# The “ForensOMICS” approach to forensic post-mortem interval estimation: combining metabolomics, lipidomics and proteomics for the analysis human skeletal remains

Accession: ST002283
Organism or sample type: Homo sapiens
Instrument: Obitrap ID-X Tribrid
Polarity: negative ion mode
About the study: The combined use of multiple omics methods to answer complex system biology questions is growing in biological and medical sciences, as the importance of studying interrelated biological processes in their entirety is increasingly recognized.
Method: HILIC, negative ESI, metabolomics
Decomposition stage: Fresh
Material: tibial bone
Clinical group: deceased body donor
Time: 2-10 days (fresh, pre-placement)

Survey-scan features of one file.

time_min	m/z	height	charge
4.76	1027.760	4.5e4	-
4.76	957.701	4.1e4	-
4.77	808.599	6.8e4	-
4.78	614.399	6.9e4	1
4.78	711.387	5.7e4	-
4.79	597.410	9.9e4	1
4.79	817.617	5.5e4	1
4.79	780.566	5.5e4	-
4.79	848.591	5.4e4	-
4.81	611.450	7.8e4	-
4.81	773.376	5.9e4	-
4.81	869.542	3.7e4	-
4.82	851.585	6.8e4	-
4.82	871.650	4.9e4	1
4.83	675.482	4.5e4	1
4.85	874.607	5.3e4	-
4.86	787.570	1.0e5	-
4.86	1046.714	3.8e4	-
4.87	725.554	4.2e4	1
4.87	1051.686	3.9e4	-
4.87	826.570	3.8e4	-
4.87	766.589	1.8e5	-
4.87	912.603	3.8e4	-
4.88	461.362	1.2e5	1
4.88	455.248	8.3e4	-
4.88	788.573	5.0e4	-
4.88	666.457	3.7e4	-
4.90	852.586	4.7e4	-
4.90	896.611	6.5e4	-
4.91	767.593	4.2e4	-
4.93	737.555	1.5e5	1
4.94	859.591	4.5e4	-
4.95	863.583	8.8e4	1
4.95	895.610	7.0e4	-
4.96	921.627	5.7e4	1
4.96	805.583	4.9e4	-
4.96	833.573	4.1e4	-
4.98	869.633	5.3e4	1
4.99	937.694	6.7e4	-
4.99	858.594	4.5e4	-
4.99	633.448	3.8e4	-
5.00	643.476	1.9e5	1
5.00	1011.691	1.2e5	-
5.00	966.650	4.1e4	-
5.01	823.619	1.3e5	-
5.01	985.674	4.8e4	-
5.02	984.662	3.6e4	-
5.03	889.600	6.0e4	1
5.04	673.523	8.8e4	1
5.04	1038.710	8.6e4	-
5.04	609.450	6.6e4	-
5.04	412.121	6.0e4	-
5.04	813.586	4.8e4	-
5.05	730.328	6.6e4	-
5.05	642.485	4.4e4	-
5.05	675.482	4.3e4	-
5.06	540.352	4.5e4	-
5.06	513.333	4.2e4	-
5.08	831.633	8.7e4	-
5.09	968.668	6.8e4	-
5.09	637.466	6.6e4	-
5.09	639.481	3.7e4	-
5.10	1057.770	3.6e4	-
5.12	847.588	1.7e5	1
5.12	915.576	5.5e4	-
5.12	941.647	3.8e4	-
5.15	699.539	1.1e5	1
5.15	949.655	6.0e4	-
5.15	820.567	5.9e4	-
5.15	891.615	5.0e4	-
5.15	840.586	4.9e4	-
5.15	919.648	4.3e4	-
5.15	689.511	3.7e4	-
5.18	874.608	1.3e5	-
5.18	867.184	1.0e5	1
5.18	967.665	9.1e4	-
5.18	841.598	7.0e4	1
5.18	870.593	4.6e4	-
5.18	933.702	4.3e4	1
5.19	894.203	1.2e5	1
5.19	889.663	5.1e4	-
5.19	1009.579	4.3e4	1
5.20	1137.890	3.9e4	1
5.21	873.605	1.6e5	-
5.21	832.637	6.2e4	-
5.21	688.497	3.7e4	-
5.22	663.482	6.7e4	-
5.22	941.591	5.9e4	1
5.23	665.496	5.9e4	-
5.24	751.570	2.1e5	1
5.24	991.665	7.3e4	-
5.25	1041.779	3.8e4	-
5.26	627.482	1.5e5	1
5.26	642.457	4.4e4	-
5.26	758.563	4.3e4	-
5.26	972.697	3.7e4	-
5.26	878.583	3.6e4	-
5.29	757.560	8.7e4	-
5.29	1017.682	7.2e4	-
5.29	459.325	4.8e4	-
5.30	1067.794	6.1e4	1
5.31	855.506	1.0e5	1
5.31	673.524	1.0e5	1
5.31	923.494	5.3e4	1
5.31	868.616	5.0e4	-
5.31	659.508	4.6e4	-
5.33	787.520	2.1e5	1
5.33	873.667	4.0e4	-
5.34	625.466	5.8e4	-
5.34	598.458	4.1e4	-
5.35	659.464	1.6e5	1
5.35	733.524	4.0e4	-
5.35	784.472	3.9e4	-
5.37	755.565	3.6e4	-
5.38	1179.733	9.4e4	1
5.38	783.469	7.1e4	-
5.38	691.510	3.7e4	-
5.39	597.450	3.7e4	-
5.40	759.538	4.5e4	-
5.42	699.539	1.3e5	1
5.43	747.515	4.2e4	1
5.44	839.585	6.3e4	-
5.44	866.601	6.0e4	-
5.44	726.385	5.9e4	-
5.45	813.535	2.2e5	1
5.45	809.485	1.5e5	1
5.45	734.520	6.3e4	-
5.45	685.522	5.0e4	-
5.45	793.544	4.5e4	-
5.45	1027.229	4.0e4	1
5.45	605.476	3.9e4	-
5.45	959.720	3.8e4	1
5.46	993.682	1.8e5	-
5.46	1191.767	4.8e4	1
5.46	795.559	3.6e4	-
5.47	781.579	1.2e5	1
5.47	881.522	9.1e4	1
5.47	877.601	6.9e4	1
5.47	689.499	6.5e4	-
5.47	819.633	5.7e4	-
5.47	688.483	4.3e4	-
5.47	765.548	3.8e4	1
5.48	763.495	6.1e4	-
5.48	949.509	4.4e4	-
5.48	725.519	3.6e4	-
5.49	819.559	6.1e4	1
5.50	899.636	4.8e4	-
5.52	446.375	5.4e4	-
5.52	709.524	4.6e4	-
5.52	767.474	3.7e4	-
5.54	751.534	6.5e4	-
5.55	975.673	2.1e5	1
5.55	903.617	5.4e4	1
5.55	835.590	5.1e4	1
5.55	1054.705	3.6e4	-
5.56	1002.692	1.8e5	-
5.56	992.666	8.9e4	-
5.56	965.646	5.6e4	-
5.56	950.658	4.9e4	-
5.56	1061.709	4.6e4	1
5.56	926.659	4.5e4	-
5.56	850.608	4.1e4	-
5.56	884.610	4.0e4	-
5.58	753.549	1.4e5	-
5.58	840.619	4.7e4	-
5.58	836.625	3.9e4	-
5.59	446.904	9.7e4	-
5.59	1018.684	7.3e4	-
5.59	793.490	6.8e4	1
5.59	588.895	6.4e4	-
5.59	923.641	5.7e4	-
5.59	721.523	4.8e4	-
5.59	785.556	4.6e4	-
5.60	671.485	5.7e4	-
5.60	723.540	4.1e4	-
5.61	754.552	9.0e4	-
5.61	791.564	4.1e4	-
5.61	370.159	3.7e4	-
5.62	599.466	7.2e4	1
5.62	777.549	6.5e4	1
5.63	816.605	1.5e5	-
5.63	668.472	9.6e4	-
5.63	641.453	4.3e4	-
5.64	516.417	4.1e4	-
5.65	526.446	1.1e5	1
5.65	513.334	6.4e4	-
5.65	1063.723	4.3e4	1
5.65	543.436	3.8e4	-
5.65	540.352	3.7e4	-
5.66	827.587	8.6e4	1
5.66	611.465	3.9e4	-
5.66	866.638	3.8e4	-
5.67	442.892	4.5e4	-
5.67	791.475	4.2e4	-
5.67	822.577	4.0e4	-
5.68	779.565	2.0e5	1
5.68	1019.699	2.0e5	-
5.68	811.591	7.9e4	1
5.68	631.492	3.8e4	-
5.69	808.600	1.5e5	-
5.69	956.706	8.9e4	-
5.69	755.560	3.8e4	-
5.70	853.601	1.2e5	-
5.70	943.662	4.3e4	1
5.71	650.866	4.1e4	-
5.74	721.548	2.1e5	1
5.74	854.603	8.1e4	-
5.74	793.580	7.7e4	1
5.74	683.508	4.0e4	-
5.74	862.607	3.6e4	-
5.75	703.513	2.0e5	1
5.75	667.469	7.6e4	-
5.75	409.309	7.0e4	-
5.76	694.488	1.2e5	-
5.76	514.891	8.6e4	-
5.76	735.540	6.5e4	-
5.76	582.878	6.3e4	-
5.76	867.617	6.3e4	-
5.76	924.643	4.4e4	-
5.77	795.596	2.0e5	1
5.77	552.461	2.0e5	1
5.77	559.345	1.4e5	-
5.77	1040.727	7.7e4	-
5.77	921.663	7.4e4	1
5.77	925.655	6.2e4	-
5.77	542.433	5.6e4	-
5.77	569.451	5.3e4	-
5.77	893.631	5.0e4	-
5.77	666.439	4.4e4	-
5.77	883.600	4.3e4	-
5.77	920.650	3.7e4	-
5.77	757.580	3.7e4	-
5.78	819.596	8.9e4	-
5.78	833.573	4.2e4	-
5.79	842.617	9.5e4	-
5.79	782.584	8.0e4	-
5.79	850.640	7.5e4	-
5.79	692.538	4.2e4	-
5.80	834.653	4.4e4	-
5.81	957.662	4.5e4	-
5.82	781.580	1.5e5	-
5.82	1039.724	8.8e4	-
5.83	841.615	1.8e5	-
5.83	803.565	6.1e4	1
5.83	820.600	6.0e4	-
5.83	731.330	4.2e4	-
5.83	421.278	4.0e4	-
5.84	769.581	4.0e4	-
5.87	805.580	2.1e5	1
5.87	897.625	1.0e5	-
5.87	749.554	8.4e4	-
5.87	833.649	8.1e4	-
5.87	560.347	5.2e4	-
5.87	872.605	4.4e4	-
5.89	641.453	5.4e4	1
5.90	863.504	3.8e4	-
5.91	885.547	2.1e5	1
5.91	939.710	1.1e5	-
5.91	869.522	9.2e4	1
5.91	937.510	4.3e4	-
5.92	668.472	8.6e4	-
5.92	737.555	7.6e4	-
5.92	574.284	3.9e4	-
5.93	651.482	1.3e5	1
5.95	855.616	1.9e5	-
5.95	969.680	1.6e5	1
5.95	808.637	1.4e5	-
5.95	745.548	1.1e5	1
5.95	739.571	1.1e5	1
5.95	831.597	1.1e5	1
5.95	645.485	1.1e5	1
5.95	940.714	6.2e4	-
5.95	725.555	4.8e4	-
5.95	946.667	4.3e4	-
5.95	769.490	4.0e4	-
5.95	913.618	3.9e4	-
5.95	663.478	3.7e4	-
5.96	898.628	5.8e4	-
5.96	517.298	5.6e4	-
5.97	729.529	1.2e5	1
5.97	639.482	1.3e5	1
5.97	667.469	8.6e4	-
5.97	747.563	4.4e4	-
5.97	1092.723	4.1e4	-
5.99	753.584	8.0e4	1
5.99	791.475	4.7e4	1
6.00	881.632	1.6e5	-
6.00	378.916	1.5e5	-
6.00	694.488	1.4e5	1
6.00	857.615	8.9e4	-
6.01	678.501	1.2e5	-
6.01	750.558	3.9e4	-
6.01	957.705	3.6e4	-
6.02	600.300	8.5e4	1
6.02	795.506	5.0e4	1
6.03	845.612	7.2e4	1
6.03	783.596	4.7e4	-
6.03	673.501	4.1e4	-
6.03	760.569	3.9e4	-
6.05	879.617	1.3e5	1
6.05	895.647	5.7e4	1
6.06	1065.699	4.4e4	-
6.06	684.338	4.2e4	-
6.06	1050.710	4.0e4	-
6.07	691.535	8.6e4	-
6.07	667.512	8.4e4	1
6.07	611.466	7.3e4	1
6.07	759.565	6.5e4	-
6.07	1048.735	4.0e4	-
6.07	950.656	3.9e4	-
6.08	921.664	2.0e5	1
6.08	598.503	1.8e5	1
6.08	823.626	1.8e5	1
6.08	1013.705	1.6e5	-
6.08	1020.701	1.6e5	-
6.08	994.685	1.4e5	-
6.08	767.593	7.4e4	1
6.08	945.664	7.0e4	-
6.08	862.643	7.0e4	-
6.08	776.573	6.6e4	-
6.08	747.539	5.9e4	-
6.08	1091.720	5.6e4	-
6.08	712.480	5.1e4	-
6.08	1043.699	5.0e4	-
6.08	1136.653	4.8e4	-
6.08	1117.686	4.3e4	-
6.08	899.534	3.6e4	-
6.09	809.612	2.0e5	1
6.09	445.258	1.2e5	1
6.09	1075.723	7.5e4	-
6.09	831.548	7.3e4	1
6.09	1049.706	6.1e4	-
6.09	482.331	4.4e4	-
6.09	491.249	4.3e4	-
6.09	877.599	4.1e4	1
6.10	588.474	6.0e4	1
6.10	615.494	5.6e4	-
6.10	757.559	4.6e4	-
6.10	861.547	3.8e4	-
6.11	825.606	1.2e5	-
6.11	891.615	5.0e4	-
6.11	922.612	4.6e4	-
6.11	903.655	4.1e4	-
6.11	984.679	3.8e4	-
6.11	1077.735	3.7e4	-
6.13	801.586	7.4e4	-
6.13	859.588	6.5e4	1
6.13	906.635	6.0e4	-
6.14	661.479	1.1e5	1
6.14	941.202	6.8e4	1
6.14	1031.697	4.1e4	-
6.15	688.498	1.3e5	1
6.15	968.221	8.7e4	-
6.15	1076.727	5.7e4	-
6.15	1048.691	5.0e4	-
6.15	797.575	4.4e4	-
6.16	969.222	9.4e4	1
6.16	639.482	8.2e4	1
6.16	787.571	8.1e4	1
6.16	919.648	4.6e4	-
6.17	772.375	9.4e4	-
6.17	905.632	8.1e4	-
6.17	826.610	6.4e4	-
6.17	1047.689	4.3e4	-
6.17	440.887	3.8e4	-
6.18	687.495	1.5e5	-
6.18	845.573	7.5e4	1
6.18	706.532	6.0e4	-
6.18	736.540	5.1e4	-
6.18	809.573	3.7e4	1
6.19	694.532	7.6e4	-
6.19	463.326	4.8e4	-
6.19	1073.707	4.7e4	-
6.19	811.500	4.4e4	1
6.19	643.469	3.9e4	-
6.20	605.335	4.1e4	-
6.21	951.672	1.1e5	-
6.21	1012.693	9.6e4	-
6.23	705.529	1.4e5	-
6.23	714.514	1.3e5	1
6.23	540.461	1.2e5	1
6.23	876.625	6.7e4	-
6.23	1033.711	5.4e4	-
6.23	725.554	4.2e4	-
6.23	1063.685	4.0e4	-
6.23	1043.697	3.7e4	-
6.24	493.461	8.2e4	1
6.24	952.674	7.2e4	-
6.24	1032.700	3.7e4	-
6.26	369.157	1.5e5	-
6.26	666.501	1.4e5	-
6.26	869.631	5.5e4	-
6.26	601.409	4.8e4	-
6.26	983.678	4.4e4	-
6.27	753.586	1.8e5	1
6.27	875.621	1.2e5	-
6.27	873.606	1.1e5	1
6.27	769.490	3.6e4	1
6.28	907.648	1.9e5	-
6.28	645.484	1.3e5	1
